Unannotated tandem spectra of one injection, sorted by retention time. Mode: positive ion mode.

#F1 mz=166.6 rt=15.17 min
m/z	интенсивность
149.0	100
119.8	57
120.7	20
147.6	13
133.4	13
151.4	9
134.4	8
139.2	8
105.9	7
74.8	5
119.0	5
166.7	4

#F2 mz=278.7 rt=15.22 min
m/z	интенсивность
166.7	100
204.5	33
261.0	29
221.8	20
232.7	15
170.0	14
201.4	12
222.6	10
216.9	9
148.7	7
108.6	6
263.4	4
247.1	4

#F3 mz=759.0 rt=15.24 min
m/z	интенсивность
298.6	100
502.7	51
428.7	42
358.5	39
281.0	24
414.9	21
267.0	19
312.9	13
299.7	12
344.6	11
341.8	10
503.8	8
359.5	7
429.7	7
282.1	7
354.8	7
372.3	6
444.9	6
324.9	6
731.9	5
296.8	5
297.8	5
284.8	4
267.8	4
327.3	3
357.6	3
282.7	3
418.3	3

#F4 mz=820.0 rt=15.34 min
m/z	интенсивность
801.0	100
402.9	78
442.9	77
387.1	64
820.4	61
750.7	57
480.5	47
382.6	42
300.8	41
740.2	38
355.6	35
727.6	32
658.4	28
527.0	17
635.6	9

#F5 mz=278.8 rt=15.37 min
m/z	интенсивность
166.8	100
148.9	70
204.6	35
263.6	11
261.4	4
202.8	4
264.5	4
149.9	4

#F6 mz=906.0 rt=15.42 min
m/z	интенсивность
428.8	100
358.5	69
354.8	48
325.2	19
372.7	14
298.6	10
281.1	9
312.7	7
340.6	6
760.9	6
342.1	5
799.3	5
520.1	4
579.5	4
357.7	4
294.6	4
534.1	3
387.9	3
354.2	3
428.2	3
398.9	3
743.0	3
793.2	2
319.0	2
759.0	2
898.5	2
415.2	2
267.1	2

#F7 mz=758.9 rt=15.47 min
m/z	интенсивность
298.6	100
358.5	60
502.8	56
428.8	47
280.9	46
266.8	23
354.7	20
414.8	11
312.6	10
299.4	9
296.9	9
503.8	9
429.8	7
279.6	7
297.7	6
268.6	6
249.1	6
344.4	6
311.7	6
282.0	6
330.4	6
646.9	5
339.9	5
282.9	5
264.8	5
729.2	5
645.9	5
355.9	4

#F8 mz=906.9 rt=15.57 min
m/z	интенсивность
428.8	100
354.8	50
358.6	45
298.5	28
429.8	20
372.5	20
357.8	18
356.0	13
325.1	11
697.7	8
502.7	8
401.9	6
342.3	6
780.3	5
284.7	5
386.6	4
359.6	4
687.8	3
419.3	3
266.9	3
312.6	3
875.3	2
447.3	2
650.7	2
344.5	2
368.1	2
516.9	2
343.6	2

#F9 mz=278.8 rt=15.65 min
m/z	интенсивность
166.7	100
149.0	38
204.6	36
278.8	26
101.0	23
261.0	21
196.1	12
233.3	11
229.5	11
222.6	10
238.6	10
187.1	8
243.3	5
246.6	5
84.7	4
264.6	3

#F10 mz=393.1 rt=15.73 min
m/z	интенсивность
149.0	100
166.8	59
150.1	55
279.8	50
278.9	40
167.8	25
261.3	18
280.6	8
260.1	6
165.9	4
168.7	3
154.8	3
180.9	3
113.9	3
112.1	3
181.6	3
150.9	3
171.3	2
163.0	2
259.0	2
356.3	1
164.1	1
121.1	1
330.5	1
151.5	1

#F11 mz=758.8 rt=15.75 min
m/z	интенсивность
298.6	100
502.8	49
280.9	39
312.7	32
358.5	29
428.9	27
266.9	14
344.5	11
282.6	10
299.7	9
296.8	8
444.8	8
414.9	7
354.9	6
284.9	6
372.7	5
432.5	5
325.1	4
698.1	4
413.8	4
297.8	4
368.8	4
265.1	4
386.5	3
446.3	3
459.7	3
267.7	3
429.7	3

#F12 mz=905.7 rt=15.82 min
m/z	интенсивность
428.9	100
358.6	51
354.8	28
503.0	26
342.0	19
324.8	17
357.7	15
903.6	14
859.9	12
372.8	11
815.6	10
298.1	10
888.5	10
460.1	9
766.4	9
312.5	8
266.5	8
905.4	8
401.0	7
460.8	6
327.3	6
368.5	6
356.4	4
700.1	4
446.0	4
371.1	3
386.7	3
340.9	3

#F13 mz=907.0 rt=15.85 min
m/z	интенсивность
428.8	100
358.5	60
354.9	29
429.8	21
298.5	19
342.3	12
325.1	11
359.7	9
372.4	9
340.9	7
386.9	7
386.1	6
343.4	5
284.8	4
621.3	4
866.7	4
266.8	4
344.5	4
356.2	3
280.9	3
282.9	3
415.0	3
312.8	2
356.9	2
316.4	2
326.6	2
905.4	2
374.0	2

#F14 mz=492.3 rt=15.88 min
m/z	интенсивность
266.5	100
379.1	76
446.5	73
379.8	55
351.6	52
268.0	43
392.4	41
352.5	40
462.7	38
380.5	27
398.5	27
492.5	25
299.4	19
461.0	19
314.1	18
248.8	18
285.4	16
300.1	16
396.9	15
397.8	13
422.1	12
268.9	12
298.4	12
294.9	12
278.0	12
349.5	11
195.3	10
286.7	9

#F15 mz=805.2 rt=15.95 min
m/z	интенсивность
413.1	100
414.1	93
771.7	15
724.9	13
612.6	11
302.4	9
421.3	8
412.1	8
481.2	8
798.0	8
428.1	7
743.3	7
536.9	7
656.1	6
737.0	6
476.0	6
657.2	5
754.7	4
794.3	3
805.5	2
653.0	2

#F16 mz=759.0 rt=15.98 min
m/z	интенсивность
298.6	100
502.8	61
358.6	44
428.8	36
281.0	31
299.5	21
282.5	21
414.7	21
503.8	19
344.6	17
266.8	15
429.9	10
359.5	10
312.5	10
354.8	10
265.2	10
740.4	8
325.1	8
415.8	7
297.9	7
340.7	7
357.9	7
385.7	7
460.5	7
313.3	6
372.7	5
297.3	5
326.2	5

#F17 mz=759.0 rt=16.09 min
m/z	интенсивность
298.5	100
428.8	48
358.5	45
502.7	35
312.6	26
282.7	17
280.9	16
359.4	13
414.8	11
503.7	10
325.1	7
344.7	7
372.5	6
342.6	6
299.4	6
415.8	6
267.9	4
429.7	4
356.6	4
266.9	4
385.8	3
341.7	3
534.2	3
341.0	3
284.5	2
313.6	2
283.7	2
239.8	2

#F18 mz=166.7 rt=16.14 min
m/z	интенсивность
149.0	100
120.1	18
134.6	14
147.9	11
166.5	9
152.6	9
104.7	4
151.4	4
103.6	2
108.9	2
130.8	1

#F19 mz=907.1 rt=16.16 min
m/z	интенсивность
428.8	100
358.6	70
354.8	36
429.8	24
298.5	17
356.1	15
325.0	10
372.5	9
340.8	8
357.8	8
284.7	7
282.5	7
840.8	6
461.4	6
534.3	5
359.5	5
266.9	5
385.6	5
356.9	4
327.1	4
502.9	4
460.5	3
863.4	3
351.8	3
415.0	3
446.5	2
280.7	2
861.3	2

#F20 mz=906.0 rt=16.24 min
m/z	интенсивность
428.8	100
358.4	56
354.9	47
372.5	27
325.0	21
414.8	9
340.8	7
502.7	6
356.5	6
874.1	5
341.9	5
401.1	5
805.4	5
371.1	4
850.4	4
280.9	4
442.7	4
298.0	4
269.1	3
271.1	3
678.2	3
446.0	3
460.6	3
410.9	3
888.3	3
604.4	2
386.7	2
515.9	2

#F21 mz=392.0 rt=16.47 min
m/z	интенсивность
149.0	100
278.8	58
166.8	52
260.5	13
278.1	8
149.9	3
163.0	2
258.9	2
259.7	2
279.8	2
112.5	1
180.9	1

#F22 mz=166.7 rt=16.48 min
m/z	интенсивность
148.9	100
120.1	31
152.5	11
149.6	7
134.5	6
135.4	5
107.0	4
74.7	3
132.8	2
138.8	1

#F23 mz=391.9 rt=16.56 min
m/z	интенсивность
149.0	100
278.7	68
166.7	57
260.3	13
259.5	4
180.6	3
150.0	3
279.7	3
277.9	3
112.5	3
163.0	3
166.0	2

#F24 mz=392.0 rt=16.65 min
m/z	интенсивность
149.0	100
278.7	67
166.8	47
260.6	10
279.8	6
180.8	6
150.0	5
163.0	4
259.5	4
112.7	3
277.9	3
361.5	2
165.9	2
277.1	2
167.8	2
112.1	1
319.8	1
261.8	1

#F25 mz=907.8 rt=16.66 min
m/z	интенсивность
428.8	100
429.8	61
358.5	44
359.6	32
354.9	24
356.0	21
342.2	18
430.9	18
325.2	12
503.7	11
390.4	11
801.3	11
298.7	8
343.1	8
780.7	7
368.9	7
326.1	6
280.3	6
270.7	5
360.6	5
460.7	5
267.1	5
300.8	5
344.2	5
373.9	5
285.8	4
340.9	4
633.2	4

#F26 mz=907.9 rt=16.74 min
m/z	интенсивность
428.8	100
429.8	98
358.5	72
359.6	42
354.9	38
355.9	37
284.6	23
282.7	20
340.9	15
386.7	14
324.9	14
430.9	14
298.5	12
460.1	12
357.0	11
326.1	10
267.0	9
372.3	9
373.5	9
342.1	9
360.8	8
299.7	8
281.0	8
345.0	8
391.6	7
461.6	7
296.7	7
871.4	6

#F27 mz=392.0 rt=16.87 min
m/z	интенсивность
149.0	100
278.8	65
166.8	50
260.6	14
112.7	5
279.9	5
163.1	4
180.8	3
259.8	2
150.0	2
277.8	2

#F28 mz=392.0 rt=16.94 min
m/z	интенсивность
149.0	100
278.7	71
166.7	68
260.4	23
180.8	4
112.6	3
165.5	3
163.0	3
150.1	2
259.0	2
167.9	2
279.8	2
257.6	1

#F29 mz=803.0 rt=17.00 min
m/z	интенсивность
413.2	100
770.0	55
531.1	32
428.2	27
429.3	24
739.6	24
618.9	17
427.4	17
803.4	14
232.6	12
282.8	11
693.2	10
771.1	8
443.3	6
491.2	3

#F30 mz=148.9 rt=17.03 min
m/z	интенсивность
116.6	100
134.5	82
129.7	17
133.0	4

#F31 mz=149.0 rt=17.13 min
m/z	интенсивность
116.7	100
134.4	69
107.3	23
84.7	15
148.8	12
130.0	12
115.9	11
131.2	9

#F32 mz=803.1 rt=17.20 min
m/z	интенсивность
413.0	100
770.7	46
695.8	21
607.1	15
766.4	14
317.0	12
717.0	10
614.0	10
603.2	8
703.0	3
735.6	2
517.9	2

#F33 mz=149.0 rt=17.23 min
m/z	интенсивность
116.6	100
134.5	55
129.8	17
115.7	12
73.0	7
102.7	5
148.7	3
130.5	3
131.9	2

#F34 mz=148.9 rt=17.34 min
m/z	интенсивность
116.7	100
134.4	29
115.7	10
129.6	8
133.0	5
130.8	5
75.8	3
148.6	2

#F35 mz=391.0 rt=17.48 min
m/z	интенсивность
149.0	100
278.7	67
166.7	58
260.6	15
163.0	4
259.7	4
112.6	3
258.0	2
180.5	1
111.8	1
277.6	1

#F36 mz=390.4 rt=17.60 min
m/z	интенсивность
278.6	100
149.0	85
166.7	68
259.7	33
314.0	18
297.0	17
260.5	16
257.9	13
286.9	11
238.4	9
316.0	8
163.1	8
180.5	7
232.3	6
321.4	5
331.1	3
388.8	2
372.4	1

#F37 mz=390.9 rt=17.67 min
m/z	интенсивность
149.0	100
166.7	59
278.7	56
260.6	11
112.6	4
180.7	4
277.9	4
260.0	3
162.9	2
165.6	2
289.0	1
259.3	1

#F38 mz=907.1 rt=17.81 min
m/z	интенсивность
428.9	100
358.4	48
354.9	31
429.8	25
359.6	15
325.1	11
502.8	11
298.5	10
372.4	9
342.9	8
355.9	6
460.3	6
428.2	5
341.0	5
368.9	4
341.8	4
266.9	4
386.5	4
284.7	3
356.5	3
504.2	3
548.5	2
264.9	2
281.2	2
313.0	2
300.0	2
416.0	2
755.0	1

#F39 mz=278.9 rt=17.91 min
m/z	интенсивность
166.6	100
149.0	92
204.5	68
260.1	18
111.9	13
263.6	12
251.0	12
261.0	11
151.0	9
178.9	8
86.7	7
165.6	6

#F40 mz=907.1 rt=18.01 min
m/z	интенсивность
428.8	100
358.6	76
429.8	44
354.9	37
325.1	28
502.9	17
355.9	15
298.7	13
357.9	12
342.3	12
359.6	11
312.7	10
284.6	10
345.6	9
460.4	9
372.6	9
326.2	8
356.5	8
267.0	6
860.3	6
803.8	5
340.9	5
373.6	5
264.7	5
294.5	4
368.6	4
414.7	4
605.1	3

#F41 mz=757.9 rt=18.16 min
m/z	интенсивность
298.5	100
280.9	52
428.8	49
358.5	33
502.7	29
414.9	22
357.7	20
312.5	19
344.5	17
266.8	15
372.6	15
460.5	11
631.5	10
282.5	10
645.3	9
600.7	9
671.4	8
284.6	8
325.3	6
249.1	6
714.1	6
711.6	5
297.2	5
739.5	4
384.3	4
550.6	4
712.8	4
355.1	3

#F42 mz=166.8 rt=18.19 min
m/z	интенсивность
149.0	100
119.9	74
134.8	12
120.8	7
147.2	6
166.8	5
146.2	2

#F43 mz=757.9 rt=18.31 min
m/z	интенсивность
298.5	100
358.6	32
428.9	28
282.4	25
502.6	19
312.5	12
354.7	12
267.0	11
281.0	11
439.1	7
675.7	6
264.8	6
344.7	6
295.7	6
342.2	5
720.2	5
325.3	5
640.8	5
692.8	5
390.4	5
622.6	4
357.9	4
384.3	4
728.3	3
461.0	3
664.1	3
683.4	3
626.6	3

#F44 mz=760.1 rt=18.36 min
m/z	интенсивность
298.5	100
299.7	45
503.9	43
358.5	38
428.8	33
429.9	31
502.9	29
282.3	22
312.7	21
266.8	17
415.8	17
280.9	15
300.6	13
359.5	12
373.7	11
313.5	9
430.8	9
504.9	9
344.6	8
360.6	7
314.6	7
283.3	7
372.4	7
414.8	6
341.7	6
355.8	6
342.5	5
356.8	4

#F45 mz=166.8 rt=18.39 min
m/z	интенсивность
148.9	100
120.0	23
163.0	12
152.6	7
92.8	4
138.1	3
96.6	2
112.8	2

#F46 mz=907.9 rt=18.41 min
m/z	интенсивность
428.8	100
429.9	99
358.7	73
359.5	51
354.9	47
430.8	41
357.0	24
325.1	23
358.0	23
355.9	21
372.5	16
340.7	15
284.7	15
342.0	13
390.1	13
342.9	13
298.6	13
360.5	12
267.1	11
373.6	9
374.6	7
286.7	7
387.5	6
294.8	6
447.6	5
386.6	5
281.1	5
314.0	5

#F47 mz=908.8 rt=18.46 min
m/z	интенсивность
428.8	100
358.5	92
429.9	86
430.8	74
354.8	53
372.6	42
360.5	35
355.8	33
327.1	27
356.7	26
359.5	21
907.1	16
299.7	16
342.8	11
880.8	10
891.3	9
373.5	8
431.6	8
342.0	8
617.3	7
298.1	7
326.1	7
461.4	7
340.7	7
325.1	7
284.5	6
285.4	6
462.2	6

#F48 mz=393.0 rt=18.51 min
m/z	интенсивность
149.0	100
279.7	59
150.0	48
166.7	40
278.6	25
167.7	24
261.6	17
260.3	10
280.8	8
162.9	5
113.7	4
168.7	4
180.4	4
151.0	4
347.4	3
328.1	3
254.3	2
164.0	2
112.4	2
165.9	2
181.8	2
264.1	1
190.6	1

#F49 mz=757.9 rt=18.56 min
m/z	интенсивность
298.5	100
428.8	32
503.0	31
358.7	27
266.7	21
312.4	17
282.4	14
757.5	13
344.6	11
355.7	11
357.8	10
595.9	10
325.0	10
281.0	9
376.3	7
740.1	7
577.3	7
340.8	7
364.7	6
502.4	6
414.6	6
296.7	6
268.4	6
588.3	4
465.4	4
265.0	4
313.1	4
702.7	4

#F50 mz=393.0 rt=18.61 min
m/z	интенсивность
149.0	100
279.8	60
166.8	49
150.0	47
278.8	35
167.8	19
261.6	15
260.6	11
163.0	6
151.0	6
166.1	4
280.9	3
375.2	2
112.0	2
356.7	2
121.9	2
181.8	1
303.0	1
148.1	1

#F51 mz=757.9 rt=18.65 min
m/z	интенсивность
298.5	100
502.8	41
358.6	38
281.0	27
428.8	21
414.8	19
344.3	17
266.9	13
282.4	13
372.3	12
355.0	11
690.2	10
325.1	9
340.8	9
727.4	9
519.7	7
445.8	7
265.1	6
296.4	6
711.3	6
700.0	6
683.1	5
297.4	5
432.5	5
725.2	4
589.0	4
294.9	4
676.7	3

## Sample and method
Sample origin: Pseudomonas aeruginosa
Mass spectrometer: LCQ Advantage
Strain: PA14
Treatment: untreated
Data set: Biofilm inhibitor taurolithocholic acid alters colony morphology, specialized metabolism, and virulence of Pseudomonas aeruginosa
